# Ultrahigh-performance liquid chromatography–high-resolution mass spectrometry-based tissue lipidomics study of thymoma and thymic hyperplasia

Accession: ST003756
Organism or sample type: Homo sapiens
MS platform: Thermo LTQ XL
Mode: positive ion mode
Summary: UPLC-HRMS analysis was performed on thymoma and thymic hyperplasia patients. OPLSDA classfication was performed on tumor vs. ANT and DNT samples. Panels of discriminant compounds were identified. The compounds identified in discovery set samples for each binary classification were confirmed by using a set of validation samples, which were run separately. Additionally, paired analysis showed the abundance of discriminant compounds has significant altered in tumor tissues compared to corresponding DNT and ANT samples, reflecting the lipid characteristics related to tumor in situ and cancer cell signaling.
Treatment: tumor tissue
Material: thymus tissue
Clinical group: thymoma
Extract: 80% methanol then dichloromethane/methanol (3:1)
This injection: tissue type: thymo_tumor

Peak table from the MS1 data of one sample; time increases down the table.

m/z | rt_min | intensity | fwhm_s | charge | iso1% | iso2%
170.792 | 9.03 | 1.9e4 | 8 | - | - | -
762.526 | 9.03 | 1.7e4 | 9 | - | - | -
769.667 | 9.03 | 1.6e4 | 11 | - | - | -
884.521 | 9.03 | 1.5e4 | 17 | - | - | -
782.605 | 9.04 | 4.9e4 | 23 | - | - | -
627.501 | 9.04 | 4.1e4 | 9 | - | - | -
192.141 | 9.04 | 3.2e4 | 17 | - | - | -
812.557 | 9.04 | 2.8e4 | 4 | - | - | -
846.635 | 9.04 | 2.4e4 | 16 | - | - | -
800.374 | 9.04 | 2.3e4 | 56 | - | - | -
758.607 | 9.04 | 2.2e4 | 8 | - | - | -
653.527 | 9.04 | 1.8e4 | 18 | - | - | -
315.530 | 9.04 | 1.3e4 | 17 | - | - | -
790.533 | 9.06 | 3.7e4 | 11 | - | - | -
813.598 | 9.06 | 3.1e4 | 10 | - | - | -
787.532 | 9.06 | 2.9e4 | 11 | - | - | -
812.657 | 9.06 | 2.2e4 | 7 | - | - | -
192.392 | 9.06 | 1.8e4 | 11 | - | - | -
852.505 | 9.06 | 1.4e4 | 23 | - | - | -
810.646 | 9.07 | 5.5e4 | 8 | - | - | -
732.591 | 9.07 | 2.2e4 | 8 | - | - | -
768.526 | 9.09 | 1.3e5 | 15 | 1 | 38 | -
768.666 | 9.09 | 2.9e4 | 11 | - | - | -
627.513 | 9.09 | 2.8e4 | 7 | - | - | -
628.500 | 9.09 | 1.9e4 | 16 | - | - | -
170.680 | 9.09 | 1.9e4 | 10 | - | - | -
752.545 | 9.09 | 1.8e4 | 6 | - | - | -
728.549 | 9.09 | 1.6e4 | 19 | - | - | -
761.658 | 9.09 | 1.5e4 | 7 | - | - | -
768.476 | 9.10 | 3.0e4 | 12 | - | - | -
768.439 | 9.10 | 2.7e4 | 13 | - | - | -
769.496 | 9.10 | 2.7e4 | 13 | - | - | -
628.515 | 9.10 | 2.4e4 | 19 | - | - | -
770.585 | 9.10 | 2.2e4 | 11 | - | - | -
768.695 | 9.10 | 2.1e4 | 9 | - | - | -
882.605 | 9.12 | 9.8e4 | 16 | 1 | 58 | -
200.093 | 9.12 | 3.5e4 | 9 | - | - | -
791.537 | 9.12 | 1.8e4 | 16 | - | - | -
824.640 | 9.13 | 5.1e4 | 14 | 1 | 26 | -
768.634 | 9.13 | 3.9e4 | 13 | 1 | 64 | -
769.487 | 9.13 | 2.5e4 | 15 | - | - | -
768.426 | 9.13 | 1.8e4 | 15 | - | - | -
786.522 | 9.15 | 3.6e4 | 23 | - | - | -
767.580 | 9.15 | 2.0e4 | 9 | - | - | -
577.489 | 9.15 | 1.4e4 | 16 | - | - | -
733.623 | 9.16 | 1.1e5 | 13 | 1 | 42 | 12
888.645 | 9.16 | 6.2e4 | 28 | 1 | 45 | -
772.585 | 9.16 | 2.0e4 | 14 | - | - | -
932.620 | 9.18 | 3.6e4 | 18 | - | - | -
811.646 | 9.18 | 2.4e4 | 11 | - | - | -
538.539 | 9.18 | 2.0e4 | 12 | - | - | -
719.598 | 9.18 | 1.8e4 | 9 | - | - | -
627.518 | 9.18 | 1.8e4 | 14 | - | - | -
768.658 | 9.18 | 1.6e4 | 7 | - | - | -
768.602 | 9.19 | 4.1e4 | 9 | - | - | -
880.589 | 9.19 | 1.8e4 | 26 | - | - | -
189.102 | 9.19 | 1.6e4 | 25 | - | - | -
743.580 | 9.19 | 1.3e4 | 4 | - | - | -
787.652 | 9.21 | 3.3e4 | 13 | - | - | -
786.745 | 9.21 | 3.2e4 | 13 | - | - | -
786.470 | 9.21 | 3.0e4 | 14 | - | - | -
816.562 | 9.21 | 2.8e4 | 11 | - | - | -
786.494 | 9.21 | 2.6e4 | 12 | 1 | 53 | -
760.713 | 9.21 | 1.9e4 | 7 | - | - | -
653.516 | 9.21 | 1.6e4 | 5 | - | - | -
872.651 | 9.21 | 1.6e4 | 28 | - | - | -
718.619 | 9.21 | 1.5e4 | 8 | - | - | -
627.531 | 9.21 | 1.5e4 | 6 | - | - | -
786.439 | 9.21 | 1.5e4 | 17 | - | - | -
780.635 | 9.21 | 1.4e4 | 11 | - | - | -
786.668 | 9.22 | 7.0e4 | 12 | 1 | 50 | -
786.546 | 9.22 | 6.6e4 | 18 | 1 | 41 | -
794.625 | 9.22 | 3.0e4 | 11 | - | - | -
786.717 | 9.22 | 2.3e4 | 12 | - | - | -
824.554 | 9.22 | 2.2e4 | 11 | - | - | -
778.576 | 9.22 | 1.7e4 | 9 | - | - | -
768.527 | 9.23 | 5.7e4 | 7 | - | - | -
810.567 | 9.23 | 4.2e4 | 6 | - | - | -
734.622 | 9.23 | 3.4e4 | 5 | - | - | -
734.541 | 9.23 | 3.0e4 | 7 | - | - | -
933.624 | 9.23 | 2.1e4 | 17 | - | - | -
786.447 | 9.23 | 1.9e4 | 11 | - | - | -
787.516 | 9.23 | 1.9e4 | 23 | - | - | -
786.396 | 9.23 | 1.7e4 | 12 | - | - | -
786.802 | 9.23 | 1.7e4 | 8 | - | - | -
810.553 | 9.23 | 1.6e4 | 7 | - | - | -
798.540 | 9.23 | 1.3e4 | 11 | - | - | -
787.574 | 9.25 | 8.2e4 | 12 | 1 | 30 | -
786.409 | 9.25 | 1.9e4 | 11 | - | - | -
689.197 | 9.25 | 1.8e4 | 8 | - | - | -
796.592 | 9.25 | 1.8e4 | 11 | 1 | 76 | -
788.644 | 9.25 | 1.5e4 | 10 | - | - | -
760.477 | 9.25 | 1.4e4 | 9 | - | - | -
520.508 | 9.25 | 1.3e4 | 7 | - | - | -
733.559 | 9.25 | 1.2e4 | 18 | - | - | -
718.607 | 9.26 | 2.9e4 | 12 | - | - | -
787.539 | 9.26 | 2.4e4 | 8 | - | - | -
760.653 | 9.26 | 1.9e4 | 14 | - | - | -
786.791 | 9.26 | 1.6e4 | 5 | - | - | -
769.515 | 9.26 | 1.5e4 | 4 | - | - | -
